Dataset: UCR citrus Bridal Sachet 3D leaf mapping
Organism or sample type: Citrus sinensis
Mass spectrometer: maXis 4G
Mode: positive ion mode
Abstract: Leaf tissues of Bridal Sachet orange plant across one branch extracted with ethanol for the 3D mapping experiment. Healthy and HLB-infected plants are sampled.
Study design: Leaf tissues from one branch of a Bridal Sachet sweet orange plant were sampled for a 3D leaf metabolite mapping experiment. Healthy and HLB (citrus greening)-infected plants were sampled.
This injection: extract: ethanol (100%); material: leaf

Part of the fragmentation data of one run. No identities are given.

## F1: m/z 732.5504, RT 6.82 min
mz	int
732.5525	100
175.1331	35
117.0892	25
254.1054	16
715.5276	16
233.1760	14
187.1423	13
130.0970	12
178.1191	12
632.6339	11
133.0850	11
349.2794	11
221.1367	10
251.0783	10
349.2484	10
688.2618	10
353.1036	9
257.1867	9

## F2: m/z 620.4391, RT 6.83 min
mz	int
620.4417	100
604.4136	14
277.2158	13
331.1646	12
222.0760	11
131.0656	10
185.0027	10
445.2644	10
340.1570	9
151.0887	9
177.0312	9
133.0842	8
167.0119	8
517.0562	8
87.0402	8
544.0688	8
89.0544	8
307.0020	8

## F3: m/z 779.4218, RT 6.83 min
mz	int
779.4204	100
525.2302	29
607.3058	17
443.2233	16
251.1105	15
365.2737	15
192.8778	14
261.1018	14
277.9509	14
693.3372	13
772.2949	13
117.0871	13
652.2841	13
166.0276	12
201.0396	12
221.1385	12
635.3188	12
450.3050	12

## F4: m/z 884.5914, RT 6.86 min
mz	int
884.5932	100
867.5746	51
133.0847	27
167.0181	22
712.7663	22
223.1521	20
868.5579	20
218.9700	20
324.8995	20
545.4116	20
593.1621	20
639.4468	20
177.1153	19
233.1941	19
679.5014	19
132.0717	18
435.0227	18
175.1320	18

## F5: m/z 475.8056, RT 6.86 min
mz	int
133.0842	100
177.1093	64
89.0564	39
467.2848	39
144.0765	36
199.1259	32
326.2162	30
437.2371	30
254.1347	28
210.1202	26
370.2324	23
459.2826	23
299.1138	22
259.2047	21
359.2468	20
167.0941	17
196.0986	17
277.0930	17

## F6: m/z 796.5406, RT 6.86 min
mz	int
796.5440	100
615.1425	32
89.0559	29
517.2738	21
379.9453	20
403.8569	19
433.0297	19
614.6086	19
229.0738	17
229.1545	17
389.1080	17
722.3307	17
454.7691	16
733.2577	16
345.0966	15
671.0029	15
306.2484	14
389.2372	14

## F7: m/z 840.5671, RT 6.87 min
mz	int
840.5650	100
421.2248	28
823.5426	23
500.2914	20
401.0457	17
287.1417	16
441.1091	16
554.2155	16
625.1818	15
651.2676	15
149.0112	15
191.1110	15
178.1115	14
553.2947	14
558.3458	14
259.0873	13
277.2200	13
432.2382	13

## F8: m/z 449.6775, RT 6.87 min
mz	int
449.6774	100
130.0471	59
441.1629	18
441.6656	11
84.0420	11
303.1134	11
252.0993	9
89.0552	9
355.1723	9
177.0312	7
418.1554	7
338.1645	7
416.2107	7
221.1367	7
332.9822	7
358.0498	7
239.1362	6
144.0701	6

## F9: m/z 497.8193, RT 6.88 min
mz	int
133.0838	100
89.0559	89
276.1618	59
177.1125	51
155.0973	44
232.1334	36
489.3058	32
254.1385	31
210.1198	28
486.8285	28
348.2244	26
304.1912	26
305.1539	26
490.7984	23
255.1456	23
188.1030	22
323.7203	21
263.1480	20

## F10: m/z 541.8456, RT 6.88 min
mz	int
133.0835	100
507.4972	54
221.1367	53
541.8471	51
89.0554	44
533.8348	44
498.4941	33
232.1285	28
177.1141	28
155.0968	28
210.1093	28
265.1677	27
533.3332	22
144.0747	22
254.1485	21
188.0993	20
539.3094	18
370.2437	16

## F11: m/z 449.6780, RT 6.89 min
mz	int
449.6782	100
130.0497	84
84.0392	19
177.0304	18
441.1589	17
76.0353	13
243.0453	13
89.0552	11
283.1117	11
312.1269	11
412.6630	11
334.1439	10
337.1745	10
382.1540	9
315.2051	9
397.4252	8
402.6520	8
387.1462	8

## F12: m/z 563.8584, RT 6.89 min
mz	int
89.0559	100
133.0849	71
177.1105	60
87.0405	49
555.3422	48
210.1124	39
309.1962	36
221.1474	34
131.0625	33
304.1952	33
232.1324	29
254.1346	29
393.2112	27
288.0121	26
134.0887	26
525.2865	26
259.2073	22
337.7421	21

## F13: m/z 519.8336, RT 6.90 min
mz	int
177.1154	100
243.1535	82
175.0980	74
221.1355	69
349.1890	64
89.0551	55
393.2178	55
133.0833	52
511.3204	51
122.0608	49
304.2044	45
507.4979	44
277.1637	40
147.0623	39
263.1477	39
503.3018	39
166.0895	35
144.0741	34

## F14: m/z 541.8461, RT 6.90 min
mz	int
89.0551	100
298.1666	94
498.4897	78
232.1313	75
133.0829	63
199.1238	58
507.4955	53
265.1607	51
252.1693	49
538.3071	49
188.1048	47
254.1420	44
260.2092	44
511.3124	43
533.8289	43
218.0866	40
391.1495	40
481.2583	38

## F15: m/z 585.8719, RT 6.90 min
mz	int
89.0550	100
133.0868	79
525.2946	78
232.1296	68
221.1384	66
582.3706	60
577.3617	54
254.1457	40
177.1127	39
199.1266	38
175.0977	36
574.8879	29
425.2800	26
564.3361	26
320.6908	25
165.0984	24
569.3168	24
173.0949	23

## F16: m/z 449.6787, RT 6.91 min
mz	int
449.6777	100
130.0463	64
84.0390	36
441.1587	23
268.1239	18
385.1621	17
116.0302	15
243.1188	15
447.2841	15
240.1068	13
412.9296	13
177.0356	12
282.1123	12
76.0390	11
424.6771	11
347.6736	11
379.1187	11
273.1134	11

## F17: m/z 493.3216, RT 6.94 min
mz	int
493.3175	100
145.0542	13
355.7498	11
313.2739	11
331.2273	11
468.7167	11
127.0348	10
239.2429	10
346.8813	10
293.2026	10
162.1335	9
197.0172	9
407.1492	9
426.9095	9
321.2346	8
362.1656	8
490.7664	8
491.2259	8

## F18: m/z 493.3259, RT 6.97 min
mz	int
405.1634	100
287.1886	93
195.1358	90
419.1840	76
422.2685	74
483.2808	67
420.1076	64
192.8732	57
398.1651	55
413.1878	52
487.2225	50
283.1756	48
423.2347	48
84.0409	45
252.0352	45
341.0547	45
411.0702	45
485.0480	45

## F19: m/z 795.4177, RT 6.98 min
mz	int
795.4157	100
709.3400	44
710.3442	28
608.3160	25
385.1750	22
481.2033	17
341.9865	16
218.1675	14
208.1413	14
178.0395	13
373.1349	13
351.2256	12
383.1837	12
430.2214	12
117.0724	12
316.0980	12
498.3202	12
295.1297	11

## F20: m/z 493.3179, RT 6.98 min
mz	int
493.3148	100
439.2365	14
404.1617	12
283.1662	11
371.8853	11
477.3221	10
329.1783	10
429.1888	8
212.9382	8
332.9968	8
89.0531	8
302.9398	8
132.9843	7
151.0048	7
491.1072	7
216.9511	7
105.0668	7
263.0933	7

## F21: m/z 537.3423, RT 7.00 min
mz	int
537.3462	100
199.0904	15
277.0724	12
363.0686	12
482.7022	12
327.2411	11
416.1527	11
261.2242	11
275.1652	10
123.1119	10
191.0339	10
310.9510	9
89.0514	9
349.1709	9
473.1091	9
237.0524	9
401.1906	9
282.8865	8

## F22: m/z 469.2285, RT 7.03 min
mz	int
460.2235	100
460.7274	73
322.1125	30
299.1104	16
147.1129	12
331.1215	12
277.2055	11
91.0324	9
95.0450	9
435.9987	9
461.2156	9
427.5251	8
147.0796	8
186.0538	8
375.4341	8
225.1441	8
422.1804	8
305.0459	7

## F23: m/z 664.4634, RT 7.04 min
mz	int
664.4716	100
233.1918	23
488.6759	18
89.0555	14
147.0791	14
154.9648	14
648.4210	13
523.8239	13
601.2255	13
614.7641	13
647.4398	12
134.0858	12
368.1643	12
466.8289	12
97.0257	11
229.1389	11
311.0840	11
400.2311	11

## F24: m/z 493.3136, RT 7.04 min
mz	int
493.3164	100
166.0979	13
281.1821	12
306.9793	12
371.0491	12
411.0389	10
400.0705	10
425.2233	9
378.8859	9
239.0818	8
360.2140	8
145.0291	7
203.1831	7
331.0765	7
394.4424	7
408.1790	7
287.1194	6
403.7255	6

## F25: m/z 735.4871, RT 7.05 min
mz	int
735.4859	100
175.1357	7
491.1841	6
167.0527	5
176.0569	5
717.2798	5
398.0303	4
332.1289	4
264.0170	4
277.1127	4
291.2143	4
494.1649	4
701.4142	4
207.1356	3
278.1007	3
283.1529	3
530.7496	3
545.3651	3

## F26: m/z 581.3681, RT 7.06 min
mz	int
581.3727	100
579.3651	16
533.6651	13
578.4056	13
382.3297	12
136.0659	12
516.0195	12
578.3071	11
202.0315	10
193.1311	10
572.5155	10
573.0639	10
479.2292	9
243.1130	9
268.9204	9
357.1110	9
548.2305	9
221.1401	9

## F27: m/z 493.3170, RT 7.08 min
mz	int
493.3113	100
447.2723	13
279.1618	12
397.9675	12
177.1120	11
401.9754	11
133.0846	10
233.1759	9
474.3049	9
449.1814	9
157.0669	8
190.1718	8
377.9610	8
489.3853	8
171.0611	7
410.8539	7
127.0352	7
170.9597	7

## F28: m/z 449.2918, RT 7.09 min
mz	int
449.2867	100
349.6518	9
431.0415	9
259.2156	8
432.6650	8
436.1794	8
185.1309	8
228.9035	7
392.1988	7
326.1716	7
359.2160	7
447.3197	7
278.1870	6
397.0370	6
434.6646	6
97.0624	6
350.9890	6
391.6675	6

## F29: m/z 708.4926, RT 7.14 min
mz	int
708.4936	100
233.1918	32
309.1877	19
133.0837	18
334.9417	18
539.3323	16
235.1955	15
303.9455	15
533.7320	14
379.0972	14
90.0610	14
691.4508	13
417.0359	12
355.0508	12
188.1175	11
277.2068	11
339.8228	11
462.2785	11

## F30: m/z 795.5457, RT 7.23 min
mz	int
795.5468	100
251.0456	7
703.0090	5
560.2422	5
379.2211	4
734.4493	4
89.0553	4
607.4033	4
594.3015	4
228.0576	4
574.9517	4
245.1987	4
426.9574	4
667.5604	4
133.0852	3
150.0731	3
163.1106	3
347.1654	3

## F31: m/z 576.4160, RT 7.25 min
mz	int
576.4151	100
559.3871	58
165.0893	37
233.1930	25
177.1105	17
363.8757	17
560.4006	17
199.0302	16
89.0542	15
149.0914	15
87.0400	14
226.9247	14
456.9608	14
124.0808	13
148.0862	13
275.1860	13
411.9995	13
130.9964	12

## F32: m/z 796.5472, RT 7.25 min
mz	int
796.5526	100
321.2433	9
89.0562	7
282.9043	7
278.0007	6
402.9884	6
792.5961	6
628.1002	5
119.0455	5
257.1942	5
792.3915	5
353.2073	4
125.0580	4
145.0484	4
175.0609	4
376.1803	4
540.6268	4
792.4576	4

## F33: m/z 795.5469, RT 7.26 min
mz	int
795.5452	100
791.5876	5
792.4202	5
792.6162	4
133.0820	4
271.0882	3
387.1360	3
791.4107	3
139.0056	3
217.0856	3
332.2143	3
779.5194	3
793.6043	3
637.3091	3
292.1239	2
573.3316	2
688.3312	2
536.8046	2

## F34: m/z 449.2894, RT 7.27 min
mz	int
449.2916	100
133.0870	13
160.8554	13
166.0912	13
122.0628	12
359.8879	12
447.2737	11
393.8423	11
91.0330	9
301.8886	9
314.9353	9
400.2050	9
291.1701	9
80.0502	9
284.8739	9
327.1921	9
301.0846	8
337.1620	8

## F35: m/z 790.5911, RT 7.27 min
mz	int
790.5875	100
706.3310	65
407.1835	45
117.0912	40
443.1801	35
555.5224	35
301.0930	33
705.3491	31
527.3654	30
109.0265	29
365.1615	29
386.7816	29
500.3114	29
561.2618	28
197.0489	26
538.2617	26
646.6268	26
439.2683	25

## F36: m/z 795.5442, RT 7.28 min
mz	int
795.5473	100
792.4295	15
791.4325	10
175.1303	8
779.5101	7
791.5753	6
185.0399	6
133.0805	5
792.5931	5
177.1234	5
389.6873	4
606.0909	4
359.9877	3
408.1924	3
465.2258	3
573.1850	3
126.0429	3
793.4266	3

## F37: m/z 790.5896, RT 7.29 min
mz	int
790.5845	100
773.4196	62
346.1692	45
117.0830	43
538.2510	41
622.9935	36
705.3518	35
607.4161	34
636.3060	34
233.1703	33
495.2233	33
325.0376	32
473.2163	32
475.2682	32
343.1000	31
477.1500	31
625.4415	31
155.1235	30

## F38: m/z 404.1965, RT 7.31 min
mz	int
229.1488	100
318.1522	91
276.1510	80
375.1406	80
261.1477	77
301.9395	77
133.0580	74
179.0848	74
91.0473	71
251.1293	71
373.1037	66
187.0616	63
268.0017	63
281.1086	63
301.9896	63
381.1541	63
299.1163	57
384.7362	57

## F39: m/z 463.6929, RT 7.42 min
mz	int
463.6960	100
130.0479	54
426.1739	33
335.2557	27
455.1653	19
455.6933	18
84.0407	18
336.2634	17
243.0467	17
383.1595	13
76.0372	13
459.2269	11
456.1781	10
245.1226	10
447.2774	10
426.6747	9
252.1177	8
461.2343	8

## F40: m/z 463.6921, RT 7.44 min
mz	int
463.6938	100
335.2589	41
130.0477	41
399.1672	29
177.0308	25
252.0922	24
84.0418	24
459.2239	23
447.6995	22
195.0906	20
268.1114	18
280.1126	17
461.2423	16
426.1655	16
444.1998	16
76.0392	14
384.1837	14
412.1905	14

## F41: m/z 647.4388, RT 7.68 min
mz	int
647.4432	100
277.2189	82
89.0562	55
133.0823	35
177.1136	35
321.2406	29
233.1931	22
535.3091	21
221.1339	18
233.1774	16
322.2497	14
259.2093	13
121.0628	13
353.2141	12
147.0816	11
234.1955	9
310.2000	9
319.2310	9

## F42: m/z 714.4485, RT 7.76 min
mz	int
714.4481	100
710.4948	5
711.4969	4
479.2502	3
281.1765	3
641.3380	2
127.0326	2
199.0983	2
221.1259	2
464.2540	2
375.1946	2
107.0825	2
287.1532	2
303.1452	2
271.1491	2
243.1206	2

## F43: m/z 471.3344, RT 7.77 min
mz	int
359.2082	100
471.3404	65
165.0957	57
233.1913	48
277.2195	48
360.2074	37
89.0541	28
133.0841	27
464.8201	22
271.1559	20
221.1410	20
177.1132	17
151.0717	15
365.2213	15
451.2126	14
452.3128	14
434.2590	14
102.0636	13

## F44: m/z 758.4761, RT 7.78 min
mz	int
758.4751	100
536.2929	4
287.1451	4
465.2042	4
523.2712	4
754.5170	4
259.2057	4
232.0933	3
147.1184	3
466.2192	3
558.3808	3
419.2375	3
171.0626	3
271.1553	3
507.2783	2
347.1684	2
535.2831	2
387.7246	2

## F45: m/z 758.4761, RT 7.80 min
mz	int
758.4735	100
755.5212	6
127.0411	5
523.2751	4
754.5140	4
419.2180	4
435.2425	4
331.1703	3
685.3763	3
109.1001	3
535.2993	3
315.1786	3
465.2125	3
147.1131	3
539.3918	2
379.7060	2
507.2736	2
215.0905	2

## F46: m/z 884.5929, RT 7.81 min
mz	int
884.5890	100
233.1905	37
277.2152	31
133.0810	27
868.5734	17
149.1005	14
89.0529	13
97.0610	11
245.1500	11
415.0540	11
354.8609	9
867.5817	9
569.3207	9
121.0537	8
191.1025	8
434.7606	8
221.1391	8
321.0266	8

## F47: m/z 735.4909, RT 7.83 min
mz	int
735.4963	100
233.1921	49
133.0853	41
89.0539	37
121.0613	36
321.2451	36
322.2502	23
175.1163	23
177.1129	22
466.0918	20
303.2344	19
176.0705	18
268.9963	16
277.2184	16
330.9517	16
147.0807	15
232.1814	15
275.1747	15

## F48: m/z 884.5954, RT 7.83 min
mz	int
884.5852	100
89.0565	18
121.0609	15
511.5086	13
867.5788	12
263.2642	11
171.0562	11
868.5334	10
133.0832	10
219.1253	10
233.1868	9
299.2453	9
167.1127	9
308.9541	9
547.1018	8
134.1080	8
213.1702	8
228.1228	8

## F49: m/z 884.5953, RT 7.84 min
mz	int
884.5908	100
277.2177	13
165.0904	12
175.1098	10
89.0580	9
133.0894	8
161.1399	8
189.0418	8
233.1821	8
158.0427	7
166.0959	7
495.1166	7
653.1848	7
867.5588	7
133.0583	7
278.2412	7
131.0351	7
199.0931	7

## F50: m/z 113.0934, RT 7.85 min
mz	int
113.0931	100
95.0828	55
90.9430	18
99.0070	11
93.0146	10
96.0866	8
82.9795	5
108.9503	4

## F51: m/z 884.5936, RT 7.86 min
mz	int
884.5924	100
133.0823	25
277.2225	24
165.0886	13
177.1057	13
365.2315	13
233.1970	10
149.0920	10
601.3680	10
177.1320	9
438.4984	8
661.8643	8
150.0676	8
159.0965	8
234.1816	8
867.5650	8
427.2017	7
189.0847	7

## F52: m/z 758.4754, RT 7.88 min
mz	int
758.4756	100
754.5256	9
755.5299	7
419.2200	5
375.1938	4
167.0955	3
218.0694	3
507.3197	3
435.2289	3
479.2465	3
739.0134	3
554.1870	3
572.8666	3
144.0590	3
414.1349	3
659.7531	3
171.0649	3
199.0969	3

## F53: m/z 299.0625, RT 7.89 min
mz	int
299.0622	100
283.0353	35
266.9962	16
265.0175	7
285.0085	7
293.0515	6
106.0675	6
264.1153	6
109.0937	6
283.1853	5
192.0670	5
260.1287	5
240.9833	5
282.0554	5
279.2348	4
265.0437	4
149.0424	4
196.9839	4

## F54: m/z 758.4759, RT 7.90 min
mz	int
758.4747	100
755.5220	4
419.2317	4
754.5321	3
199.0972	3
233.0859	3
445.0927	3
507.2637	2
323.2598	2
331.1699	2
629.6827	2
171.9594	2
332.1800	2
508.2845	2
213.1184	2
345.1820	2
133.0810	2
360.9847	2

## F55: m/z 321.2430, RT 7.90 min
mz	int
299.0636	100
281.0485	21
301.0648	20
168.9319	9
225.0713	9
300.0846	9
80.9471	9
230.1053	8
233.0720	8
255.1138	8
321.2448	8
251.0807	8
300.0494	8
285.0092	8
285.1756	8
299.1416	8
95.0545	7
200.9427	7

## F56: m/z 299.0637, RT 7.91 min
mz	int
299.0606	100
283.0309	42
225.0439	21
197.1026	15
227.0482	12
228.8172	11
265.0218	10
235.1190	9
248.9934	9
275.0530	9
135.1799	8
172.1037	8
142.0715	7
283.1812	7
91.0548	7
131.0784	7
176.9779	7
176.8746	7

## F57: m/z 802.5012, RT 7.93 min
mz	int
802.5018	100
798.5438	11
551.3154	6
199.0635	5
213.1095	5
177.1293	5
233.1033	5
372.2386	5
479.2528	5
507.2787	5
389.8124	5
568.3057	4
617.3696	4
209.1219	4
414.4497	4
745.6464	4
413.0613	4
149.0894	4

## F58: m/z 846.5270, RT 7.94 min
mz	int
846.5234	100
808.0010	19
842.5776	8
134.0968	8
245.9381	6
675.9908	6
218.0820	6
584.4090	6
844.4960	6
253.1094	5
331.1655	5
843.5943	5
111.0392	5
550.8309	5
693.9958	5
773.4234	4
234.1953	4
362.2509	4

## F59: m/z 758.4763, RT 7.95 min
mz	int
758.4767	100
754.5269	7
199.0962	6
523.2697	6
169.0864	5
332.1711	5
243.1234	4
315.1975	4
89.0546	4
165.0897	3
135.0901	3
238.1505	3
101.0592	3
262.1085	3
598.0016	3
755.3996	3
273.1901	3
419.2479	3

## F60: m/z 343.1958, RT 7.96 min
mz	int
321.1933	100
189.0393	80
218.0998	57
200.0967	56
174.0551	50
283.1727	50
247.1717	44
268.9444	44
296.1448	44
163.0284	43
196.9026	39
277.1229	35
299.1470	35
341.2688	35
300.0552	33
303.0505	33
196.0916	31
267.0671	26
